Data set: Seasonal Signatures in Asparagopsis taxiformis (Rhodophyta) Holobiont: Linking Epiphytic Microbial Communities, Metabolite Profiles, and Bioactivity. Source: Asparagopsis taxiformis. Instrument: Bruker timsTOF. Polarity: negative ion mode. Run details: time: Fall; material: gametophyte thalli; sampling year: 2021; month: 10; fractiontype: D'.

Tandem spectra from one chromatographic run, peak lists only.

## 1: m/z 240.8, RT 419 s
DOMINANT, above 50% of base peak: 240.8

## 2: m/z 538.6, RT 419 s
DOMINANT, above 50% of base peak: 126.9

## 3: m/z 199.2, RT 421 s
DOMINANT, above 50% of base peak: 199.2

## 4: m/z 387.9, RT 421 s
DOMINANT, above 50% of base peak: 305.2

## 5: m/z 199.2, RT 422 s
DOMINANT, above 50% of base peak: 199.2

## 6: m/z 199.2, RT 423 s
DOMINANT, above 50% of base peak: 199.2

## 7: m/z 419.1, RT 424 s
DOMINANT, above 50% of base peak: 126.9
INTERMEDIATE, 10-50%: 341.3

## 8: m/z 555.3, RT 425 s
DOMINANT, above 50% of base peak: 555.3
INTERMEDIATE, 10-50%: 126.9

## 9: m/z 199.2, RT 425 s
DOMINANT, above 50% of base peak: 199.2

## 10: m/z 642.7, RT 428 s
DOMINANT, above 50% of base peak: 126.9, 570.7, 572.7, 642.7
INTERMEDIATE, 10-50%: 400.7, 568.7, 640.7

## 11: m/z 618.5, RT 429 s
DOMINANT, above 50% of base peak: 126.9
INTERMEDIATE, 10-50%: 160.0, 200.9

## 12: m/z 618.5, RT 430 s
DOMINANT, above 50% of base peak: 126.9
INTERMEDIATE, 10-50%: 142.9

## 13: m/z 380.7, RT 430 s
DOMINANT, above 50% of base peak: 126.9

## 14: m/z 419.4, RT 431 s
DOMINANT, above 50% of base peak: 126.9

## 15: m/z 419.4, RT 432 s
DOMINANT, above 50% of base peak: 126.9

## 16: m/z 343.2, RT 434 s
DOMINANT, above 50% of base peak: 343.2

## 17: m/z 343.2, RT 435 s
DOMINANT, above 50% of base peak: 343.2

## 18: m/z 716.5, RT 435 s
DOMINANT, above 50% of base peak: 126.9
INTERMEDIATE, 10-50%: 216.8
MINOR, below 10%: 170.8, 184.8, 214.8, 218.8

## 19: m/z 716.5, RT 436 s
DOMINANT, above 50% of base peak: 126.9
INTERMEDIATE, 10-50%: 216.8
MINOR, below 10%: 172.8, 214.8, 217.8, 218.8, 458.7

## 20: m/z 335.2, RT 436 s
DOMINANT, above 50% of base peak: 209.2

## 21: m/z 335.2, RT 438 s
DOMINANT, above 50% of base peak: 100.1, 294.9

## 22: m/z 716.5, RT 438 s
DOMINANT, above 50% of base peak: 126.9
MINOR, below 10%: 170.8, 172.8, 214.8, 216.8, 218.8, 310.1, 350.8, 379.8

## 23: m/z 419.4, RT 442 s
DOMINANT, above 50% of base peak: 126.9, 361.3, 362.3, 362.3

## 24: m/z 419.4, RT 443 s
DOMINANT, above 50% of base peak: 361.3, 399.3
INTERMEDIATE, 10-50%: 126.9, 276.8

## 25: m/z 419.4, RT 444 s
DOMINANT, above 50% of base peak: 126.9, 341.2, 361.3
INTERMEDIATE, 10-50%: 400.3

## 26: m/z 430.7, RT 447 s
DOMINANT, above 50% of base peak: 365.2

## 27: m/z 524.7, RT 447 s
DOMINANT, above 50% of base peak: 116.9, 126.9

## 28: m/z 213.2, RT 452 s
DOMINANT, above 50% of base peak: 213.2
INTERMEDIATE, 10-50%: 170.8

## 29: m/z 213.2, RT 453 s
DOMINANT, above 50% of base peak: 213.2
INTERMEDIATE, 10-50%: 170.8

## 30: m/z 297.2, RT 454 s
DOMINANT, above 50% of base peak: 297.2
INTERMEDIATE, 10-50%: 221.1

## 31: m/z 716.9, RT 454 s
DOMINANT, above 50% of base peak: 126.9

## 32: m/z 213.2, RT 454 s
DOMINANT, above 50% of base peak: 213.2

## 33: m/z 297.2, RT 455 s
DOMINANT, above 50% of base peak: 297.2

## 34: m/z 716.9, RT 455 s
DOMINANT, above 50% of base peak: 126.9

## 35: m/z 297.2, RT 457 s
DOMINANT, above 50% of base peak: 297.2
INTERMEDIATE, 10-50%: 253.3

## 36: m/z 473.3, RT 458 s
DOMINANT, above 50% of base peak: 126.9, 473.3
INTERMEDIATE, 10-50%: 367.2

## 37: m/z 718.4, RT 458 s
DOMINANT, above 50% of base peak: 126.9

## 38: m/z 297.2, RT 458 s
DOMINANT, above 50% of base peak: 297.2
INTERMEDIATE, 10-50%: 239.1

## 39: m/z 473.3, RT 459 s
DOMINANT, above 50% of base peak: 473.3
INTERMEDIATE, 10-50%: 126.9, 367.2

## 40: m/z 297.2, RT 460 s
DOMINANT, above 50% of base peak: 297.2

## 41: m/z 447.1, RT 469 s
DOMINANT, above 50% of base peak: 126.9

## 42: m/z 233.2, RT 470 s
DOMINANT, above 50% of base peak: 233.2

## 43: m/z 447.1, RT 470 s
DOMINANT, above 50% of base peak: 126.9

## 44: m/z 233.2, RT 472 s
DOMINANT, above 50% of base peak: 233.2
MINOR, below 10%: 215.8

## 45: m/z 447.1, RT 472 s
DOMINANT, above 50% of base peak: 126.9
MINOR, below 10%: 365.2

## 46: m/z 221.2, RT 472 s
DOMINANT, above 50% of base peak: 221.2

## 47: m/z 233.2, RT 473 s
DOMINANT, above 50% of base peak: 233.2
MINOR, below 10%: 212.5

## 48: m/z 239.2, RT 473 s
DOMINANT, above 50% of base peak: 150.3, 239.2

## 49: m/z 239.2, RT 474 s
DOMINANT, above 50% of base peak: 239.2
INTERMEDIATE, 10-50%: 221.1, 223.0

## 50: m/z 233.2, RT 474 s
DOMINANT, above 50% of base peak: 233.2

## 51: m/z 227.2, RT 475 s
DOMINANT, above 50% of base peak: 227.2

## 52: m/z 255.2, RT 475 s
DOMINANT, above 50% of base peak: 255.2

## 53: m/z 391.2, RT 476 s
DOMINANT, above 50% of base peak: 219.1, 220.1, 221.2
INTERMEDIATE, 10-50%: 220.2, 247.2, 294.9

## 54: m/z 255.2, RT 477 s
DOMINANT, above 50% of base peak: 255.2

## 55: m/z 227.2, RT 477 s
DOMINANT, above 50% of base peak: 227.2
INTERMEDIATE, 10-50%: 188.9

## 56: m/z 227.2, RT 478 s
DOMINANT, above 50% of base peak: 227.2
MINOR, below 10%: 148.0

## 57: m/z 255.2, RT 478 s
DOMINANT, above 50% of base peak: 255.2

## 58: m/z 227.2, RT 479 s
DOMINANT, above 50% of base peak: 227.2
MINOR, below 10%: 209.2

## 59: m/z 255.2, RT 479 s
DOMINANT, above 50% of base peak: 255.2

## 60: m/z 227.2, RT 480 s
DOMINANT, above 50% of base peak: 227.2
MINOR, below 10%: 209.2

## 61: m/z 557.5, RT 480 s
DOMINANT, above 50% of base peak: 227.2
INTERMEDIATE, 10-50%: 228.2
MINOR, below 10%: 126.9

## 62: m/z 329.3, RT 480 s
DOMINANT, above 50% of base peak: 329.3
INTERMEDIATE, 10-50%: 313.3

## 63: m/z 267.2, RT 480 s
DOMINANT, above 50% of base peak: 167.1, 221.2, 227.2
INTERMEDIATE, 10-50%: 204.9
